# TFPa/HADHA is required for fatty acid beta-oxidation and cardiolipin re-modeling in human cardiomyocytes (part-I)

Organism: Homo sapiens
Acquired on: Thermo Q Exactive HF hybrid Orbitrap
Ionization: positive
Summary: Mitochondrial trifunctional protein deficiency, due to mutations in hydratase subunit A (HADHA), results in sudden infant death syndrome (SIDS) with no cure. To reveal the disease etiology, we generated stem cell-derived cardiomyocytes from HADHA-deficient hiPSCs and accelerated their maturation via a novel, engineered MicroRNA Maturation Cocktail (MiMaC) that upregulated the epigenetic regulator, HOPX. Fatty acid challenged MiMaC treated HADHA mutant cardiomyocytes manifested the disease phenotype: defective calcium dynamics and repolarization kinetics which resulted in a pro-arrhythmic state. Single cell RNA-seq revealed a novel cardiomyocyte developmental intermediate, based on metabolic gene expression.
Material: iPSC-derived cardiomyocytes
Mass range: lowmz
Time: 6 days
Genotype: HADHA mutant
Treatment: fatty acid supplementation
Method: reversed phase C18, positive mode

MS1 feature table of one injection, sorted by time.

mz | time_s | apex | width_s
770.5684 | 298 | 1.8e6 | 4
716.5579 | 298 | 6.6e5 | 3
749.6164 | 299 | 5.4e5 | 3
804.5512 | 299 | 3.8e5 | 3
690.5428 | 299 | 1.3e6 | 4
540.1614 | 299 | 4.1e5 | 2
706.5381 | 299 | 3.5e5 | 4
889.5796 | 300 | 1.3e6 | 4
816.5909 | 300 | 9.9e5 | 3
575.5509 | 300 | 6.8e5 | 3
341.3053 | 300 | 6.2e5 | 3
339.2893 | 300 | 6.1e5 | 2
794.5939 | 300 | 6.1e5 | 3
828.6233 | 300 | 4.1e5 | 2
774.5433 | 300 | 3.6e5 | 3
756.5509 | 300 | 2.0e5 | 3
874.5547 | 300 | 1.8e5 | 4
196.3992 | 300 | 1.6e6 | 3
762.5013 | 300 | 8.6e5 | 3
171.1491 | 300 | 6.1e5 | 19
754.5359 | 300 | 5.5e5 | 5
842.6283 | 300 | 5.5e5 | 2
777.5626 | 300 | 3.9e5 | 2
784.1892 | 300 | 3.0e5 | 3
183.1355 | 300 | 2.0e5 | 3
242.1206 | 300 | 1.9e5 | 18
807.0679 | 300 | 9.5e5 | 3
795.5756 | 300 | 6.2e5 | 3
747.5359 | 300 | 3.4e5 | 3
304.2102 | 301 | 4.9e5 | 4
691.5107 | 301 | 3.6e5 | 6
911.5607 | 301 | 2.9e5 | 2
214.0799 | 301 | 9.2e5 | 9
216.0950 | 301 | 7.4e5 | 13
822.5401 | 301 | 3.9e5 | 5
125.1073 | 301 | 3.2e5 | 4
746.5337 | 302 | 9.2e5 | 5
736.5275 | 302 | 4.8e5 | 3
743.5773 | 302 | 4.2e5 | 6
755.5400 | 302 | 3.2e5 | 3
704.5781 | 302 | 3.0e5 | 8
192.1382 | 302 | 2.9e5 | 5
283.2743 | 302 | 2.5e5 | 18
209.0808 | 302 | 5.9e5 | 4
139.1230 | 302 | 3.9e5 | 5
492.4045 | 302 | 3.4e5 | 2
214.0733 | 303 | 3.9e5 | 5
596.6084 | 303 | 1.4e6 | 4
796.5836 | 303 | 1.2e6 | 6
924.2696 | 303 | 1.1e6 | 4
925.2704 | 303 | 1.1e6 | 3
554.5620 | 303 | 7.9e5 | 3
747.6057 | 303 | 6.0e5 | 2
281.1648 | 303 | 5.4e5 | 4
144.1747 | 303 | 5.3e5 | 8
124.0870 | 303 | 3.1e5 | 7
167.0339 | 303 | 2.5e5 | 7
762.5802 | 303 | 2.3e5 | 4
479.3925 | 303 | 1.9e5 | 5
610.6241 | 303 | 5.6e5 | 3
282.2792 | 303 | 3.0e5 | 8
531.4859 | 303 | 2.8e5 | 2
195.1573 | 303 | 2.7e5 | 4
731.6062 | 303 | 2.4e5 | 3
822.6008 | 303 | 2.3e5 | 2
820.6101 | 304 | 3.7e5 | 3
142.0038 | 304 | 2.2e5 | 1
191.6313 | 304 | 6.7e5 | 3
191.8820 | 304 | 3.3e5 | 3
191.8870 | 304 | 3.1e5 | 3
625.5186 | 304 | 3.0e5 | 2
796.5471 | 304 | 2.4e5 | 5
610.5771 | 304 | 2.4e5 | 2
784.6514 | 305 | 1.6e6 | 5
191.6399 | 305 | 1.4e6 | 4
789.5600 | 305 | 1.1e6 | 4
788.5973 | 305 | 1.0e6 | 6
191.6454 | 305 | 7.8e5 | 4
191.6365 | 305 | 6.7e5 | 3
159.0110 | 305 | 6.7e5 | 135
191.8908 | 305 | 6.6e5 | 4
770.5886 | 305 | 6.0e5 | 3
772.5484 | 305 | 5.1e5 | 8
640.5870 | 305 | 4.8e5 | 3
191.8962 | 305 | 3.8e5 | 3
236.0738 | 305 | 6.4e5 | 12
836.5410 | 305 | 4.2e5 | 8
214.1015 | 306 | 9.2e5 | 6
784.6950 | 306 | 6.1e5 | 2
770.5094 | 306 | 3.3e5 | 3
738.5047 | 306 | 2.1e5 | 3
784.4997 | 306 | 1.2e6 | 4
784.5174 | 306 | 8.7e5 | 4
219.0474 | 306 | 5.2e5 | 12
817.5683 | 306 | 3.5e5 | 4
214.1052 | 306 | 3.5e5 | 4
158.0308 | 306 | 1.6e5 | 7
160.0228 | 307 | 4.4e5 | 5
170.0964 | 307 | 2.7e5 | 7
837.5440 | 307 | 4.3e5 | 2
392.2875 | 307 | 1.7e6 | 23
165.0910 | 307 | 1.4e6 | 3
478.3890 | 307 | 9.7e5 | 9
698.5121 | 307 | 8.9e5 | 3
1052.7086 | 307 | 5.5e5 | 4
447.3473 | 307 | 2.8e5 | 2
279.1498 | 307 | 2.0e5 | 3
517.4852 | 308 | 8.5e5 | 3
135.0837 | 308 | 5.2e5 | 17
236.1676 | 308 | 5.0e5 | 8
531.5008 | 308 | 3.8e5 | 2
156.1131 | 308 | 1.0e6 | 15
198.1438 | 309 | 1.3e6 | 4
198.3946 | 309 | 6.1e5 | 4
367.2673 | 309 | 5.2e5 | 6
226.6480 | 309 | 1.6e5 | 3
150.0267 | 309 | 1.7e6 | 24
655.5657 | 309 | 1.5e6 | 4
912.5652 | 309 | 1.2e6 | 4
932.6213 | 309 | 1.2e6 | 4
202.6464 | 309 | 1.1e6 | 4
436.3419 | 309 | 9.3e5 | 13
198.1497 | 309 | 7.6e5 | 4
202.6524 | 309 | 6.9e5 | 3
736.5280 | 309 | 5.4e5 | 3
764.5199 | 309 | 5.3e5 | 5
202.8972 | 309 | 5.3e5 | 3
915.5948 | 309 | 5.2e5 | 4
492.4045 | 309 | 4.5e5 | 5
861.6686 | 309 | 4.3e5 | 3
479.3927 | 309 | 4.1e5 | 4
198.4003 | 309 | 3.9e5 | 4
200.0738 | 309 | 3.3e5 | 16
393.2904 | 309 | 3.3e5 | 4
157.3849 | 309 | 2.1e5 | 4
185.6316 | 309 | 1.7e5 | 3
933.5416 | 309 | 1.7e5 | 4
391.2698 | 309 | 1.7e5 | 2
719.6089 | 309 | 1.7e5 | 3
736.5840 | 310 | 3.6e5 | 2
832.5823 | 310 | 1.6e6 | 6
934.6339 | 310 | 5.4e5 | 3
300.1445 | 310 | 3.9e5 | 12
913.5683 | 310 | 3.5e5 | 4
202.9029 | 310 | 3.5e5 | 4
579.5343 | 310 | 3.0e5 | 3
187.0574 | 310 | 2.3e5 | 3
265.1435 | 310 | 1.5e5 | 5
192.1439 | 311 | 1.3e6 | 4
192.1495 | 311 | 8.7e5 | 4
822.5998 | 311 | 8.2e5 | 3
206.0893 | 311 | 6.9e5 | 18
192.3948 | 311 | 6.2e5 | 4
192.4003 | 311 | 3.9e5 | 3
185.6450 | 311 | 1.7e5 | 3
180.1594 | 311 | 4.3e5 | 7
212.0740 | 311 | 3.3e5 | 2
194.1175 | 312 | 3.4e5 | 7
228.1049 | 312 | 2.9e5 | 15
185.6404 | 312 | 2.5e5 | 4
224.2007 | 312 | 2.1e5 | 9
380.2793 | 312 | 9.3e5 | 14
132.1382 | 312 | 4.7e5 | 8
214.0739 | 312 | 3.9e5 | 3
164.1362 | 312 | 3.3e5 | 9
352.2483 | 312 | 3.3e5 | 5
166.0975 | 312 | 2.8e5 | 4
214.0326 | 312 | 2.4e5 | 2
301.1408 | 312 | 1.3e6 | 3
764.5565 | 312 | 9.6e5 | 3
214.1016 | 312 | 8.3e5 | 4
833.5856 | 312 | 6.9e5 | 6
129.1022 | 312 | 4.8e5 | 10
233.1119 | 312 | 4.4e5 | 3
413.2661 | 312 | 4.1e5 | 2
259.1474 | 312 | 3.1e5 | 2
764.6172 | 312 | 1.8e5 | 2
338.2329 | 313 | 1.6e5 | 2
152.0473 | 313 | 2.0e5 | 6
198.6478 | 314 | 7.8e5 | 4
209.0808 | 314 | 5.8e5 | 6
198.6535 | 314 | 4.6e5 | 4
198.8988 | 314 | 4.0e5 | 3
862.5563 | 314 | 2.5e5 | 2
198.9041 | 314 | 2.4e5 | 3
674.5119 | 314 | 5.8e5 | 8
886.6298 | 315 | 2.6e5 | 6
183.3998 | 315 | 3.7e5 | 3
167.0339 | 315 | 3.2e5 | 5
183.4044 | 315 | 2.1e5 | 3
183.1489 | 316 | 1.6e6 | 4
865.5784 | 316 | 1.1e6 | 3
183.1541 | 316 | 9.8e5 | 4
181.3794 | 316 | 9.4e5 | 4
202.6465 | 316 | 8.4e5 | 5
798.6000 | 316 | 6.0e5 | 4
181.3843 | 316 | 5.7e5 | 4
191.0701 | 316 | 5.3e5 | 6
202.8977 | 316 | 3.9e5 | 7
196.1484 | 316 | 1.2e6 | 4
